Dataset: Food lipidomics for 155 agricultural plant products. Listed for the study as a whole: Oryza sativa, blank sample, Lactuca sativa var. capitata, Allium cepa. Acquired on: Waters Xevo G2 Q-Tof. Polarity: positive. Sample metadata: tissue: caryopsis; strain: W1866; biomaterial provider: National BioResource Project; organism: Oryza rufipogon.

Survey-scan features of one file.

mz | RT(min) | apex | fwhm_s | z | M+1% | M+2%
287.2277 | 2.94 | 9.6e2 | 6 | - | - | -
195.1256 | 2.94 | 8.5e2 | 6 | - | - | -
149.1356 | 2.94 | 8.2e2 | 4 | - | - | -
250.1767 | 2.94 | 7.7e2 | 5 | - | - | -
281.1760 | 2.94 | 6.3e2 | 5 | - | - | -
115.0740 | 2.96 | 1.1e3 | 5 | - | - | -
199.0954 | 2.96 | 8.4e2 | 4 | - | - | -
211.0958 | 2.96 | 8.1e2 | 5 | - | - | -
443.3696 | 2.96 | 5.9e2 | 5 | - | - | -
311.2903 | 2.97 | 6.1e2 | 5 | - | - | -
171.1477 | 2.98 | 1.5e3 | 7 | - | - | -
225.1136 | 2.98 | 9.3e2 | 9 | - | - | -
223.1342 | 2.98 | 8.6e2 | 7 | - | - | -
153.0900 | 2.98 | 8.2e2 | 5 | - | - | -
166.9589 | 2.98 | 6.4e2 | 3 | - | - | -
215.1243 | 2.98 | 6.2e2 | 4 | - | - | -
304.1752 | 2.98 | 5.9e2 | 10 | - | - | -
139.0473 | 2.98 | 1.4e3 | 3 | - | - | -
199.0981 | 2.98 | 9.0e2 | 3 | - | - | -
185.0850 | 2.99 | 8.9e2 | 2 | - | - | -
427.3189 | 2.99 | 6.6e2 | 2 | - | - | -
213.1867 | 2.99 | 6.6e2 | 3 | - | - | -
255.1270 | 2.99 | 6.2e2 | 2 | - | - | -
409.3096 | 2.99 | 1.6e3 | 8 | - | - | -
392.2892 | 2.99 | 1.2e3 | 4 | - | - | -
153.0916 | 2.99 | 9.9e2 | 15 | - | - | -
130.1565 | 2.99 | 8.2e2 | 2 | - | - | -
163.1299 | 2.99 | 6.0e2 | 8 | - | - | -
121.1216 | 3.00 | 1.1e3 | 6 | - | - | -
255.1575 | 3.00 | 1.0e3 | 1 | - | - | -
245.1447 | 3.00 | 9.9e2 | 2 | - | - | -
139.0512 | 3.00 | 8.4e2 | 2 | - | - | -
239.1599 | 3.00 | 6.1e2 | 7 | - | - | -
165.0928 | 3.00 | 5.9e2 | 3 | - | - | -
293.1796 | 3.00 | 8.4e2 | 1 | - | - | -
155.1076 | 3.01 | 1.5e3 | 8 | - | - | -
439.3226 | 3.01 | 1.1e3 | 2 | - | - | -
171.1022 | 3.01 | 1.1e3 | 8 | - | - | -
151.0973 | 3.01 | 7.6e2 | 8 | - | - | -
262.1693 | 3.01 | 6.2e2 | 7 | - | - | -
269.1385 | 3.01 | 1.3e3 | 4 | - | - | -
271.1878 | 3.01 | 1.1e3 | 1 | - | - | -
209.1203 | 3.01 | 1.0e3 | 6 | - | - | -
241.1435 | 3.01 | 9.2e2 | 8 | - | - | -
410.3131 | 3.01 | 6.8e2 | 4 | - | - | -
253.1785 | 3.01 | 6.4e2 | 11 | - | - | -
197.1525 | 3.01 | 6.1e2 | 5 | - | - | -
419.3159 | 3.01 | 8.2e2 | 11 | - | - | -
274.1658 | 3.01 | 7.2e2 | 3 | - | - | -
243.1271 | 3.01 | 7.1e2 | 2 | - | - | -
113.0592 | 3.01 | 6.2e2 | 6 | - | - | -
255.1987 | 3.01 | 6.1e2 | 4 | - | - | -
293.1887 | 3.02 | 9.0e2 | 1 | - | - | -
262.1622 | 3.02 | 8.6e2 | 7 | - | - | -
213.1482 | 3.02 | 7.6e2 | 13 | - | - | -
225.1511 | 3.02 | 6.6e2 | 4 | - | - | -
383.3083 | 3.02 | 1.0e3 | 4 | - | - | -
209.1167 | 3.02 | 1.0e3 | 3 | - | - | -
234.1321 | 3.02 | 9.5e2 | 2 | - | - | -
201.1157 | 3.02 | 8.8e2 | 3 | - | - | -
123.1178 | 3.02 | 6.5e2 | 12 | - | - | -
383.3172 | 3.03 | 1.5e3 | 2 | - | - | -
309.2060 | 3.03 | 7.8e2 | 1 | - | - | -
169.1216 | 3.03 | 7.7e2 | 3 | - | - | -
237.1471 | 3.03 | 6.3e2 | 3 | - | - | -
424.3091 | 3.03 | 6.3e2 | 1 | - | - | -
185.0797 | 3.03 | 6.2e2 | 18 | - | - | -
227.1982 | 3.03 | 6.0e2 | 2 | - | - | -
139.0722 | 3.03 | 6.0e2 | 3 | - | - | -
188.9624 | 3.04 | 1.3e3 | 5 | - | - | -
269.2498 | 3.04 | 7.9e2 | 2 | - | - | -
193.1263 | 3.04 | 5.9e2 | 2 | - | - | -
244.1534 | 3.04 | 9.1e2 | 2 | - | - | -
211.0945 | 3.04 | 8.2e2 | 5 | - | - | -
502.4093 | 3.05 | 1.3e3 | 4 | - | - | -
157.0883 | 3.05 | 1.1e3 | 3 | - | - | -
397.2746 | 3.05 | 9.8e2 | 3 | - | - | -
253.1434 | 3.05 | 8.8e2 | 20 | - | - | -
246.1691 | 3.05 | 7.9e2 | 3 | - | - | -
187.1017 | 3.05 | 6.9e2 | 3 | - | - | -
181.1222 | 3.05 | 6.1e2 | 5 | - | - | -
229.1436 | 3.05 | 1.4e3 | 19 | - | - | -
260.1489 | 3.05 | 1.1e3 | 12 | - | - | -
401.3327 | 3.05 | 9.6e2 | 2 | - | - | -
129.0956 | 3.05 | 9.3e2 | 3 | - | - | -
280.1669 | 3.05 | 8.8e2 | 2 | - | - | -
229.1089 | 3.05 | 8.0e2 | 4 | - | - | -
402.3265 | 3.05 | 6.7e2 | 1 | - | - | -
157.0839 | 3.06 | 1.6e3 | 2 | - | - | -
185.1148 | 3.06 | 9.0e2 | 6 | - | - | -
241.1546 | 3.06 | 6.6e2 | 3 | - | - | -
215.1285 | 3.06 | 6.1e2 | 8 | - | - | -
147.9350 | 3.06 | 1.2e3 | 2 | - | - | -
111.0825 | 3.06 | 9.1e2 | 1 | - | - | -
262.1690 | 3.06 | 8.1e2 | 2 | - | - | -
257.1372 | 3.06 | 7.7e2 | 3 | - | - | -
237.1490 | 3.06 | 6.7e2 | 4 | - | - | -
251.1832 | 3.06 | 1.5e3 | 4 | - | - | -
139.0469 | 3.06 | 1.2e3 | 6 | - | - | -
199.1690 | 3.06 | 8.9e2 | 2 | - | - | -
199.0992 | 3.06 | 8.8e2 | 5 | - | - | -
397.2662 | 3.06 | 8.3e2 | 3 | - | - | -
101.0600 | 3.06 | 8.1e2 | 5 | - | - | -
187.0971 | 3.06 | 6.6e2 | 6 | - | - | -
283.2640 | 3.06 | 6.2e2 | 4 | - | - | -
127.0768 | 3.06 | 5.9e2 | 5 | - | - | -
167.1074 | 3.07 | 1.1e3 | 4 | - | - | -
239.1270 | 3.07 | 8.6e2 | 9 | - | - | -
155.0701 | 3.07 | 7.0e2 | 4 | - | - | -
218.1415 | 3.07 | 6.4e2 | 8 | - | - | -
341.2997 | 3.07 | 7.8e2 | 4 | - | - | -
181.0830 | 3.07 | 6.2e2 | 3 | - | - | -
267.1272 | 3.07 | 6.0e2 | 2 | - | - | -
201.1150 | 3.08 | 1.4e3 | 7 | - | - | -
245.1391 | 3.08 | 1.2e3 | 5 | - | - | -
171.1052 | 3.08 | 1.1e3 | 2 | - | - | -
141.0919 | 3.08 | 1.0e3 | 7 | - | - | -
121.1237 | 3.08 | 9.9e2 | 9 | - | - | -
229.1000 | 3.08 | 8.4e2 | 3 | - | - | -
244.1501 | 3.08 | 7.2e2 | 3 | - | - | -
137.0974 | 3.08 | 6.7e2 | 14 | - | - | -
318.1856 | 3.08 | 6.2e2 | 7 | - | - | -
283.1533 | 3.09 | 8.6e2 | 3 | - | - | -
167.1043 | 3.10 | 1.2e3 | 5 | - | - | -
213.1131 | 3.10 | 1.0e3 | 8 | - | - | -
157.0856 | 3.10 | 1.0e3 | 7 | - | - | -
251.1859 | 3.10 | 9.1e2 | 4 | - | - | -
229.1055 | 3.10 | 7.7e2 | 4 | - | - | -
209.1154 | 3.11 | 1.1e3 | 7 | - | - | -
271.1517 | 3.11 | 1.1e3 | 3 | - | - | -
269.1783 | 3.11 | 8.0e2 | 7 | - | - | -
260.1489 | 3.12 | 1.0e3 | 4 | - | - | -
171.1020 | 3.12 | 9.3e2 | 5 | - | - | -
255.1219 | 3.12 | 6.3e2 | 6 | - | - | -
311.1890 | 3.12 | 6.0e2 | 5 | - | - | -
146.9797 | 3.13 | 7.2e2 | 4 | - | - | -
338.3470 | 3.13 | 7.0e2 | 4 | - | - | -
337.3266 | 3.14 | 1.2e3 | 4 | - | - | -
225.1114 | 3.14 | 1.1e3 | 7 | - | - | -
223.1328 | 3.14 | 9.3e2 | 5 | - | - | -
450.3278 | 3.14 | 6.7e2 | 3 | - | - | -
195.1186 | 3.14 | 6.1e2 | 5 | - | - | -
814.5642 | 3.16 | 8.1e2 | 6 | - | - | -
441.3652 | 3.16 | 5.9e2 | 4 | - | - | -
262.1610 | 3.17 | 1.3e3 | 7 | - | - | -
195.1338 | 3.17 | 7.1e2 | 5 | - | - | -
237.1426 | 3.17 | 7.1e2 | 6 | - | - | -
239.1307 | 3.17 | 6.6e2 | 7 | - | - | -
241.1072 | 3.17 | 6.3e2 | 3 | - | - | -
311.2985 | 3.17 | 6.1e2 | 3 | - | - | -
256.2270 | 3.18 | 9.5e2 | 3 | - | - | -
244.1523 | 3.18 | 7.4e2 | 8 | - | - | -
325.3091 | 3.19 | 1.2e3 | 4 | - | - | -
139.0509 | 3.19 | 9.4e2 | 12 | - | - | -
109.1028 | 3.19 | 5.8e2 | 4 | - | - | -
150.0243 | 3.20 | 1.4e3 | 4 | - | - | -
524.3939 | 3.20 | 1.3e3 | 6 | - | - | -
423.3252 | 3.20 | 1.2e3 | 6 | - | - | -
416.3634 | 3.20 | 1.2e3 | 3 | - | - | -
113.1343 | 3.20 | 7.9e2 | 8 | - | - | -
245.1415 | 3.20 | 7.3e2 | 8 | - | - | -
228.2009 | 3.21 | 1.3e3 | 8 | - | - | -
209.0844 | 3.21 | 1.2e3 | 7 | - | - | -
241.1426 | 3.21 | 7.4e2 | 5 | - | - | -
437.3398 | 3.23 | 1.4e3 | 5 | - | - | -
151.0958 | 3.23 | 9.1e2 | 12 | - | - | -
251.1845 | 3.23 | 8.7e2 | 4 | - | - | -
610.5131 | 3.23 | 8.7e2 | 9 | - | - | -
185.1192 | 3.23 | 8.6e2 | 11 | - | - | -
255.1595 | 3.25 | 8.7e2 | 34 | - | - | -
211.1691 | 3.25 | 6.9e2 | 4 | - | - | -
193.1439 | 3.25 | 6.8e2 | 11 | - | - | -
592.4543 | 3.26 | 1.2e3 | 5 | - | - | -
593.4594 | 3.26 | 1.0e3 | 2 | - | - | -
259.1906 | 3.26 | 7.7e2 | 5 | - | - | -
119.0885 | 3.26 | 7.7e2 | 14 | - | - | -
171.0994 | 3.26 | 6.6e2 | 4 | - | - | -
156.0808 | 3.26 | 6.0e2 | 3 | - | - | -
388.3432 | 3.27 | 1.5e3 | 5 | 1 | 22 | -
190.9545 | 3.27 | 1.1e3 | 5 | - | - | -
267.1462 | 3.27 | 8.8e2 | 5 | - | - | -
213.1467 | 3.27 | 6.7e2 | 13 | - | - | -
271.1524 | 3.27 | 6.3e2 | 6 | - | - | -
213.1115 | 3.28 | 1.1e3 | 12 | - | - | -
229.1455 | 3.28 | 8.3e2 | 5 | - | - | -
195.1208 | 3.28 | 7.1e2 | 5 | - | - | -
201.1117 | 3.29 | 1.1e3 | 7 | - | - | -
469.4255 | 3.29 | 8.8e2 | 4 | - | - | -
419.3130 | 3.29 | 8.0e2 | 6 | - | - | -
223.1379 | 3.29 | 7.6e2 | 7 | - | - | -
253.1812 | 3.29 | 6.5e2 | 9 | - | - | -
211.1341 | 3.29 | 1.7e3 | 17 | - | - | -
195.1383 | 3.29 | 7.6e2 | 13 | - | - | -
329.0016 | 3.30 | 7.0e2 | 2 | - | - | -
407.3604 | 3.30 | 6.4e2 | 4 | - | - | -
251.1242 | 3.30 | 6.3e2 | 2 | - | - | -
397.3407 | 3.30 | 6.0e2 | 6 | - | - | -
151.0987 | 3.30 | 5.9e2 | 8 | - | - | -
293.1769 | 3.30 | 5.8e2 | 9 | - | - | -
774.5652 | 3.31 | 1.4e3 | 5 | - | - | -
251.1827 | 3.31 | 1.4e3 | 19 | - | - | -
790.5548 | 3.31 | 8.6e2 | 5 | - | - | -
239.1299 | 3.31 | 7.6e2 | 4 | - | - | -
790.5678 | 3.32 | 1.3e3 | 6 | - | - | -
225.1504 | 3.32 | 1.1e3 | 2 | - | - | -
260.1514 | 3.32 | 1.1e3 | 9 | - | - | -
193.1243 | 3.32 | 1.0e3 | 5 | - | - | -
256.2294 | 3.32 | 9.9e2 | 5 | - | - | -
262.1655 | 3.32 | 8.6e2 | 17 | - | - | -
269.2490 | 3.32 | 7.6e2 | 14 | - | - | -
139.0490 | 3.33 | 1.1e3 | 2 | - | - | -
274.1635 | 3.33 | 9.4e2 | 7 | - | - | -
302.2024 | 3.34 | 8.4e2 | 3 | - | - | -
487.4178 | 3.34 | 8.2e2 | 4 | - | - | -
251.1597 | 3.34 | 6.9e2 | 4 | - | - | -
817.5617 | 3.35 | 6.6e2 | 8 | - | - | -
246.1722 | 3.35 | 6.4e2 | 10 | - | - | -
409.3465 | 3.35 | 6.0e2 | 4 | - | - | -
397.3046 | 3.36 | 1.5e3 | 4 | - | - | -
445.3659 | 3.36 | 1.2e3 | 5 | - | - | -
405.2970 | 3.36 | 1.0e3 | 6 | - | - | -
601.3879 | 3.36 | 9.6e2 | 4 | - | - | -
253.1774 | 3.36 | 5.9e2 | 12 | - | - | -
197.1182 | 3.37 | 1.4e3 | 4 | - | - | -
195.1007 | 3.37 | 1.1e3 | 5 | - | - | -
151.1023 | 3.37 | 7.1e2 | 6 | - | - | -
816.5740 | 3.38 | 1.2e3 | 6 | - | - | -
205.0867 | 3.38 | 1.2e3 | 8 | - | - | -
384.3666 | 3.38 | 1.2e3 | 9 | - | - | -
139.0430 | 3.38 | 8.6e2 | 3 | - | - | -
449.3343 | 3.38 | 8.3e2 | 16 | - | - | -
225.1132 | 3.38 | 8.1e2 | 13 | - | - | -
318.1951 | 3.38 | 7.1e2 | 5 | - | - | -
244.1554 | 3.38 | 6.8e2 | 24 | - | - | -
285.1677 | 3.38 | 6.2e2 | 6 | - | - | -
227.1317 | 3.39 | 1.4e3 | 8 | - | - | -
800.5787 | 3.39 | 1.3e3 | 3 | - | - | -
420.3188 | 3.39 | 9.9e2 | 3 | - | - | -
312.3362 | 3.39 | 7.6e2 | 3 | - | - | -
617.4358 | 3.39 | 7.6e2 | 3 | - | - | -
312.3245 | 3.39 | 1.8e3 | 3 | - | - | -
593.4600 | 3.39 | 1.6e3 | 5 | - | - | -
395.3642 | 3.39 | 1.4e3 | 6 | - | - | -
798.5643 | 3.39 | 7.5e2 | 6 | - | - | -
269.1398 | 3.39 | 7.2e2 | 13 | - | - | -
391.2288 | 3.39 | 6.5e2 | 5 | - | - | -
179.1037 | 3.39 | 6.5e2 | 3 | - | - | -
127.0763 | 3.39 | 6.4e2 | 3 | - | - | -
139.0539 | 3.40 | 6.7e2 | 5 | - | - | -
113.0612 | 3.40 | 6.0e2 | 14 | - | - | -
227.1194 | 3.42 | 1.6e3 | 6 | - | - | -
121.1257 | 3.42 | 6.6e2 | 8 | - | - | -
405.3025 | 3.42 | 5.9e2 | 10 | - | - | -
213.1152 | 3.44 | 1.0e3 | 11 | - | - | -
267.1496 | 3.44 | 8.0e2 | 17 | - | - | -
575.4695 | 3.47 | 7.0e2 | 5 | - | - | -
615.3950 | 3.49 | 1.4e3 | 8 | - | - | -
235.1338 | 3.49 | 8.3e2 | 8 | - | - | -
187.0981 | 3.49 | 7.1e2 | 23 | - | - | -
610.5067 | 3.49 | 5.9e2 | 10 | - | - | -
245.1383 | 3.51 | 1.4e3 | 8 | - | - | -
371.3175 | 3.51 | 1.3e3 | 16 | - | - | -
255.1640 | 3.51 | 9.2e2 | 8 | - | - | -
261.1499 | 3.51 | 7.5e2 | 13 | - | - | -
157.0863 | 3.54 | 9.2e2 | 12 | - | - | -
193.1437 | 3.54 | 8.1e2 | 21 | - | - | -
185.1196 | 3.54 | 8.1e2 | 12 | - | - | -
201.1148 | 3.54 | 7.4e2 | 12 | - | - | -
197.1548 | 3.54 | 6.2e2 | 17 | - | - | -
477.3665 | 3.55 | 1.1e3 | 9 | - | - | -
139.0773 | 3.55 | 7.4e2 | 5 | - | - | -
275.1657 | 3.55 | 7.0e2 | 13 | - | - | -
225.1489 | 3.55 | 6.1e2 | 12 | - | - | -
241.1464 | 3.57 | 8.0e2 | 15 | - | - | -
151.0994 | 3.57 | 7.2e2 | 12 | - | - | -
283.1528 | 3.57 | 6.1e2 | 12 | - | - | -
488.3888 | 3.59 | 1.3e3 | 5 | - | - | -
457.2722 | 3.59 | 1.3e3 | 13 | - | - | -
450.3568 | 3.59 | 1.0e3 | 10 | - | - | -
205.0805 | 3.59 | 9.1e2 | 12 | - | - | -
253.1438 | 3.59 | 8.3e2 | 15 | - | - | -
427.3754 | 3.59 | 7.9e2 | 13 | - | - | -
246.1696 | 3.59 | 6.0e2 | 15 | - | - | -
740.5298 | 3.61 | 1.0e3 | 7 | - | - | -
129.1039 | 3.61 | 8.5e2 | 31 | - | - | -
422.3318 | 3.61 | 7.0e2 | 7 | - | - | -
229.1463 | 3.62 | 1.2e3 | 20 | - | - | -
241.1423 | 3.62 | 6.5e2 | 6 | - | - | -
239.1330 | 3.62 | 6.3e2 | 10 | - | - | -
251.1877 | 3.64 | 9.9e2 | 9 | - | - | -
269.2461 | 3.64 | 6.9e2 | 9 | - | - | -
642.5099 | 3.64 | 6.6e2 | 9 | - | - | -
199.1719 | 3.64 | 6.2e2 | 10 | - | - | -
209.1130 | 3.64 | 6.1e2 | 13 | - | - | -
645.4616 | 3.66 | 9.8e2 | 6 | - | - | -
642.5297 | 3.66 | 5.9e2 | 13 | - | - | -
728.5076 | 3.67 | 1.5e3 | 5 | - | - | -
171.1490 | 3.67 | 1.4e3 | 44 | - | - | -
445.3652 | 3.67 | 1.0e3 | 12 | - | - | -
229.1433 | 3.67 | 9.3e2 | 6 | - | - | -
434.3336 | 3.67 | 7.4e2 | 8 | - | - | -
601.4784 | 3.69 | 1.1e3 | 3 | - | - | -
393.2938 | 3.69 | 7.8e2 | 8 | - | - | -
241.1023 | 3.69 | 6.3e2 | 7 | - | - | -
488.3976 | 3.70 | 1.7e3 | 10 | - | - | -
876.5834 | 3.70 | 1.2e3 | 5 | - | - | -
876.5299 | 3.70 | 1.2e3 | 5 | - | - | -
213.1449 | 3.70 | 8.4e2 | 15 | - | - | -
678.5133 | 3.71 | 9.1e2 | 3 | - | - | -
235.1296 | 3.71 | 7.3e2 | 7 | - | - | -
211.1309 | 3.72 | 1.8e3 | 4 | - | - | -
413.2652 | 3.72 | 1.4e3 | 10 | - | - | -
188.9526 | 3.72 | 1.4e3 | 4 | - | - | -
167.1075 | 3.72 | 8.8e2 | 15 | - | - | -
717.4546 | 3.73 | 7.9e2 | 4 | - | - | -
187.0933 | 3.73 | 6.3e2 | 11 | - | - | -
141.0900 | 3.73 | 6.1e2 | 15 | - | - | -
225.1519 | 3.73 | 6.0e2 | 5 | - | - | -
261.1501 | 3.73 | 5.9e2 | 15 | - | - | -
424.3322 | 3.74 | 1.1e3 | 4 | - | - | -
269.1769 | 3.74 | 6.6e2 | 7 | - | - | -
157.0885 | 3.75 | 9.7e2 | 9 | - | - | -
281.1365 | 3.75 | 6.3e2 | 4 | - | - | -
253.1363 | 3.75 | 6.1e2 | 3 | - | - | -
421.3813 | 3.75 | 1.5e3 | 6 | - | - | -
153.0920 | 3.75 | 1.2e3 | 5 | - | - | -
201.1133 | 3.75 | 8.5e2 | 8 | - | - | -
165.0910 | 3.75 | 7.6e2 | 14 | - | - | -
215.1640 | 3.75 | 5.9e2 | 3 | - | - | -
195.1396 | 3.76 | 8.4e2 | 7 | - | - | -
225.1490 | 3.76 | 7.6e2 | 4 | - | - | -
193.1431 | 3.76 | 7.6e2 | 5 | - | - | -
211.1342 | 3.77 | 1.7e3 | 35 | - | - | -
111.0884 | 3.77 | 7.5e2 | 2 | - | - | -
139.0527 | 3.77 | 7.5e2 | 10 | - | - | -
211.0977 | 3.77 | 6.5e2 | 4 | - | - | -
393.2861 | 3.77 | 6.5e2 | 18 | - | - | -
167.1093 | 3.78 | 1.1e3 | 7 | - | - | -
595.4328 | 3.78 | 9.2e2 | 3 | - | - | -
788.5384 | 3.78 | 8.5e2 | 3 | - | - | -
213.1506 | 3.78 | 8.5e2 | 14 | - | - | -
260.1500 | 3.78 | 8.5e2 | 23 | - | - | -
244.1562 | 3.78 | 7.8e2 | 15 | - | - | -
253.1776 | 3.78 | 6.5e2 | 14 | - | - | -
269.1404 | 3.78 | 6.1e2 | 16 | - | - | -
615.4403 | 3.79 | 1.2e3 | 5 | - | - | -
139.0447 | 3.79 | 8.9e2 | 2 | - | - | -
229.1451 | 3.79 | 8.4e2 | 8 | - | - | -
738.4956 | 3.79 | 7.9e2 | 5 | - | - | -
245.1368 | 3.79 | 7.9e2 | 4 | - | - | -
213.1131 | 3.80 | 1.0e3 | 20 | - | - | -
239.1286 | 3.80 | 7.3e2 | 5 | - | - | -
199.0943 | 3.81 | 1.4e3 | 5 | - | - | -
559.4664 | 3.81 | 1.1e3 | 10 | - | - | -
393.2927 | 3.81 | 8.6e2 | 7 | - | - | -
384.3466 | 3.81 | 8.1e2 | 12 | - | - | -
285.1677 | 3.81 | 6.9e2 | 11 | - | - | -
288.1797 | 3.81 | 6.5e2 | 29 | - | - | -
223.1531 | 3.81 | 6.1e2 | 9 | - | - | -
650.5375 | 3.82 | 1.7e3 | 7 | 1 | 47 | -
271.1553 | 3.82 | 8.1e2 | 11 | - | - | -
832.5858 | 3.82 | 7.7e2 | 7 | 1 | 37 | -
802.5897 | 3.84 | 1.1e3 | 9 | - | - | -
832.5670 | 3.84 | 9.7e2 | 9 | - | - | -
371.3170 | 3.84 | 8.6e2 | 11 | - | - | -
874.4856 | 3.84 | 6.5e2 | 5 | - | - | -
197.1198 | 3.84 | 6.3e2 | 23 | - | - | -
101.0582 | 3.87 | 7.3e2 | 10 | - | - | -
119.0897 | 3.87 | 5.9e2 | 13 | - | - | -
190.9584 | 3.90 | 1.4e3 | 66 | - | - | -
450.3462 | 3.90 | 6.8e2 | 12 | - | - | -
450.3545 | 3.92 | 9.7e2 | 14 | - | - | -
227.1996 | 3.92 | 7.8e2 | 9 | - | - | -
255.1653 | 3.92 | 6.2e2 | 15 | - | - | -
121.1231 | 3.94 | 1.5e3 | 39 | - | - | -
812.5482 | 3.94 | 1.2e3 | 4 | - | - | -
747.5298 | 3.94 | 1.2e3 | 6 | - | - | -
274.1604 | 3.94 | 6.3e2 | 18 | - | - | -
747.5162 | 3.96 | 1.8e3 | 9 | 1 | 60 | -
251.1849 | 3.96 | 1.6e3 | 33 | - | - | -
448.3536 | 3.96 | 1.1e3 | 7 | - | - | -
185.1176 | 3.96 | 8.4e2 | 10 | - | - | -
784.5610 | 3.96 | 1.1e3 | 4 | - | - | -
139.0408 | 3.96 | 7.3e2 | 7 | - | - | -
631.4984 | 3.96 | 7.2e2 | 6 | - | - | -
626.5312 | 3.98 | 1.3e3 | 6 | - | - | -
225.1104 | 3.98 | 8.6e2 | 16 | - | - | -
156.1115 | 3.98 | 8.1e2 | 2 | - | - | -
246.1725 | 3.98 | 6.9e2 | 9 | - | - | -
746.4991 | 3.98 | 6.9e2 | 10 | - | - | -
155.0731 | 3.98 | 6.6e2 | 6 | - | - | -
531.4162 | 3.99 | 1.3e3 | 3 | - | - | -
626.5384 | 3.99 | 1.2e3 | 10 | - | - | -
195.1230 | 3.99 | 1.0e3 | 5 | - | - | -
237.1456 | 3.99 | 9.9e2 | 3 | - | - | -
171.1314 | 3.99 | 6.1e2 | 5 | - | - | -
810.5679 | 4.00 | 1.9e3 | 4 | - | - | -
713.4998 | 4.00 | 8.1e2 | 6 | - | - | -
241.1430 | 4.00 | 6.3e2 | 7 | - | - | -
262.1647 | 4.02 | 1.2e3 | 12 | - | - | -
